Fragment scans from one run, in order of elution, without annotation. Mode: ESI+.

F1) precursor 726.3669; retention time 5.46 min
(254.2352 6%);(311.2457 6%);(473.2303 11%);(503.2434 7%);(515.2407 7%);(561.4506 6%);(618.3228 80%);(619.3275 38%);(620.3276 8%);(634.3182 100%);(635.3207 48%);(636.3268 13%);(653.3364 5%);(662.3145 29%);(663.3151 15%);(708.3554 63%);(709.3592 35%);(710.3629 9%)

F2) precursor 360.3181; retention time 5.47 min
(103.0255 3%);(105.0413 100%);(106.0445 9%);(122.0701 19%);(256.2501 6%);(360.3178 33%)

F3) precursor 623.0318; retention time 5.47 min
(289.9318 4%);(290.9173 4%);(331.9443 9%);(351.9518 6%);(393.9641 16%);(413.9698 11%);(415.9662 9%);(455.9823 15%);(457.9792 5%);(475.9891 16%);(477.9851 32%);(540.0046 79%);(541.0050 8%);(558.0147 28%);(623.0315 100%)

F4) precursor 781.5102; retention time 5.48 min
(301.0779 11%);(381.3044 54%);(382.3083 15%);(385.1783 9%);(495.2909 23%);(554.3049 8%);(567.3110 14%);(622.2754 13%);(637.3942 7%);(679.4039 92%);(680.4072 31%);(681.4092 8%);(707.4351 69%);(708.4390 26%);(709.4450 7%);(763.4992 17%);(764.5020 8%);(781.5099 100%)

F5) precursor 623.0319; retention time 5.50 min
(125.9660 4%);(289.9308 5%);(329.9478 4%);(331.9439 10%);(351.9535 7%);(353.9470 4%);(393.9648 19%);(413.9708 10%);(415.9669 12%);(455.9825 17%);(457.9798 5%);(475.9908 19%);(477.9859 32%);(478.9874 4%);(540.0037 86%);(541.0067 8%);(558.0153 29%);(623.0315 100%)

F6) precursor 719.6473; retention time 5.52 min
(105.0413 5%);(122.0704 11%);(360.3181 100%);(361.3215 28%);(362.3242 3%)

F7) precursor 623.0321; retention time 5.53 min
(289.9308 5%);(331.9438 9%);(351.9512 6%);(393.9647 17%);(413.9703 11%);(415.9677 10%);(455.9826 15%);(457.9808 5%);(475.9901 17%);(477.9854 32%);(540.0035 79%);(541.0068 9%);(558.0152 24%);(623.0317 100%)

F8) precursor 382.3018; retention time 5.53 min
(70.0315 33%);(95.0562 5%);(105.0423 10%);(107.0566 5%);(121.0747 6%);(126.0114 40%);(127.0130 5%);(128.0066 6%);(130.0599 4%);(131.0611 5%);(144.0783 100%);(145.0791 12%);(147.0920 4%);(157.0798 4%);(159.0959 6%);(340.3123 4%);(380.2536 14%);(382.3026 51%)

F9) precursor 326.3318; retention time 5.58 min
(88.0447 2%);(102.0629 3%);(158.1320 2%);(172.1475 2%);(256.2496 57%);(257.2529 10%);(326.3318 100%)

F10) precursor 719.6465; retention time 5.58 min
(105.0413 5%);(122.0702 14%);(360.3181 100%);(361.3213 28%);(362.3253 4%)

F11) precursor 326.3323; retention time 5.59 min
(88.0447 3%);(102.0625 3%);(116.0800 1%);(158.1314 2%);(172.1488 1%);(256.2496 57%);(257.2531 9%);(326.3318 100%)

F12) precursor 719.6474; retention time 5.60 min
(105.0425 12%);(122.0707 12%);(254.2370 4%);(326.3303 3%);(337.2038 3%);(360.3176 100%);(361.3203 33%);(362.3238 3%);(425.0858 4%);(443.1008 6%);(468.2667 4%);(659.2796 8%);(660.2932 4%);(686.4284 9%);(687.4335 5%);(716.4700 9%);(717.4691 5%);(717.5616 3%)

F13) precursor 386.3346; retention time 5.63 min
(97.0715 2%);(103.0263 2%);(105.0414 100%);(106.0444 8%);(121.0752 2%);(122.0703 20%);(148.0521 5%);(190.1026 2%);(204.1201 3%);(218.1357 2%);(326.3311 11%);(327.3348 3%);(386.3342 33%)

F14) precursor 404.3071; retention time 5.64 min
(95.0565 10%);(105.0419 12%);(109.0740 5%);(123.0900 5%);(135.0938 6%);(150.0306 7%);(156.1161 5%);(161.0734 7%);(179.0888 13%);(197.0970 5%);(326.3325 9%);(332.3304 4%);(365.3165 7%);(401.2816 6%);(402.2883 16%);(402.3427 11%);(402.4021 8%);(404.3060 100%)

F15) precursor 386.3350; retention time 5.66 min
(83.0544 2%);(103.0248 2%);(105.0413 100%);(106.0451 7%);(122.0701 21%);(148.0527 6%);(204.1191 2%);(326.3318 9%);(386.3347 34%)

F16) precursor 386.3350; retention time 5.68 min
(103.0256 3%);(105.0415 100%);(106.0446 9%);(109.0738 2%);(122.0700 23%);(123.0735 2%);(148.0522 5%);(190.1022 2%);(326.3312 8%);(327.3357 4%);(386.3345 31%)

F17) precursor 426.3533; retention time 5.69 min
(102.0622 5%);(107.0570 2%);(109.0730 3%);(121.0751 3%);(135.0912 2%);(144.0780 2%);(162.0908 8%);(352.3140 3%);(366.3286 100%);(367.3320 28%);(368.3353 4%);(374.2783 3%);(394.3244 36%);(395.3287 10%);(426.3510 3%)

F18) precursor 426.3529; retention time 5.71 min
(95.0559 2%);(102.0622 5%);(135.0925 2%);(144.0787 3%);(162.0905 10%);(352.3135 3%);(366.3289 100%);(367.3322 25%);(368.3364 3%);(374.2797 2%);(394.3253 38%);(395.3298 10%);(426.3510 4%)

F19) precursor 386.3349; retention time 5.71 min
(97.0707 3%);(103.0255 4%);(105.0413 100%);(106.0444 9%);(111.0900 2%);(121.0749 2%);(122.0700 18%);(123.0739 2%);(148.0524 5%);(204.1204 3%);(218.1365 2%);(326.3319 11%);(327.3342 3%);(386.3340 31%)

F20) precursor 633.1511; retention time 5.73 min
(179.1341 13%);(223.0465 8%);(224.0484 6%);(225.0444 7%);(286.9962 8%);(299.0514 6%);(301.0478 6%);(355.0610 8%);(356.0616 7%);(357.0600 15%);(374.2600 11%);(503.2419 25%);(504.2433 7%);(545.2536 6%);(559.2691 17%);(606.3441 9%);(619.2912 10%);(633.1503 100%)

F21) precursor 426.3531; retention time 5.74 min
(102.0620 4%);(121.0757 2%);(135.0924 2%);(144.0783 4%);(162.0901 8%);(352.3134 2%);(366.3290 100%);(367.3324 27%);(368.3365 4%);(394.3247 37%);(395.3277 11%);(426.3554 3%)

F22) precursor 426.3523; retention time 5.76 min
(95.0551 4%);(102.0622 6%);(107.0570 6%);(109.0737 6%);(121.0736 4%);(133.0760 5%);(135.0917 5%);(144.0783 5%);(147.0940 5%);(162.0910 10%);(175.1288 5%);(366.3288 100%);(367.3326 29%);(374.2784 7%);(380.3823 6%);(390.2754 12%);(394.3259 33%);(395.3285 8%)

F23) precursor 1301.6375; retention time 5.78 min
(559.2694 7%);(560.2721 3%);(633.3075 36%);(634.3110 15%);(635.3141 3%);(651.3184 100%);(652.3216 43%);(653.3245 11%);(673.3004 2%)

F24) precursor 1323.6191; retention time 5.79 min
(651.3185 3%);(673.3008 100%);(674.3038 43%);(675.3063 10%)

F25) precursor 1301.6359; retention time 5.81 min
(559.2698 8%);(560.2727 3%);(633.3081 37%);(634.3111 15%);(635.3154 3%);(651.3187 100%);(652.3217 43%);(653.3246 10%);(673.3020 5%);(674.3060 2%)

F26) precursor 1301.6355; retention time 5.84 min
(559.2697 7%);(560.2725 3%);(633.3084 36%);(634.3116 14%);(635.3138 3%);(651.3186 100%);(652.3218 43%);(653.3248 10%);(673.3028 3%)

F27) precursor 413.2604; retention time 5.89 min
(93.0407 4%);(105.0408 8%);(107.0568 4%);(135.0924 4%);(157.0795 5%);(159.0945 9%);(161.1111 6%);(170.9843 12%);(173.1120 4%);(175.0898 7%);(188.9970 25%);(213.1486 4%);(301.1297 51%);(302.1333 6%);(395.3604 6%);(397.3401 4%);(411.3412 4%);(413.2598 100%)

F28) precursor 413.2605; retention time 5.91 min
(105.0414 24%);(107.0578 3%);(109.0710 3%);(119.0593 4%);(124.0498 4%);(147.0941 4%);(159.0936 6%);(170.9850 15%);(173.1093 3%);(174.1281 7%);(188.9970 27%);(301.1292 71%);(302.1327 12%);(308.2842 8%);(319.1475 3%);(320.2876 5%);(384.3580 3%);(413.2604 100%)

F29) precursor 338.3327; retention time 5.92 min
(81.0383 4%);(83.0535 7%);(93.0402 5%);(95.0551 5%);(97.0340 5%);(97.0714 11%);(100.0472 7%);(111.0522 5%);(114.0636 6%);(121.0749 8%);(135.0929 8%);(149.1096 7%);(158.1317 4%);(163.1243 4%);(270.2661 100%);(271.2702 11%);(303.2916 5%);(338.3324 10%)

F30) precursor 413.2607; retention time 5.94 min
(95.0540 4%);(105.0412 57%);(106.0443 12%);(124.0498 11%);(147.0946 5%);(159.0944 5%);(170.9830 12%);(174.1266 4%);(188.1243 6%);(188.9971 32%);(213.1490 4%);(301.1296 64%);(302.1325 11%);(308.2854 26%);(309.2885 10%);(320.2863 15%);(384.3549 5%);(413.2609 100%)

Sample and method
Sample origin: Lyngbya sp.
MS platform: impact HD
Material: cyanobacterial biomass
Setting: Puerto Rico
Extract: dichloromethane-methanol (2:1)
Data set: Moorena bouillonii extracts
Repository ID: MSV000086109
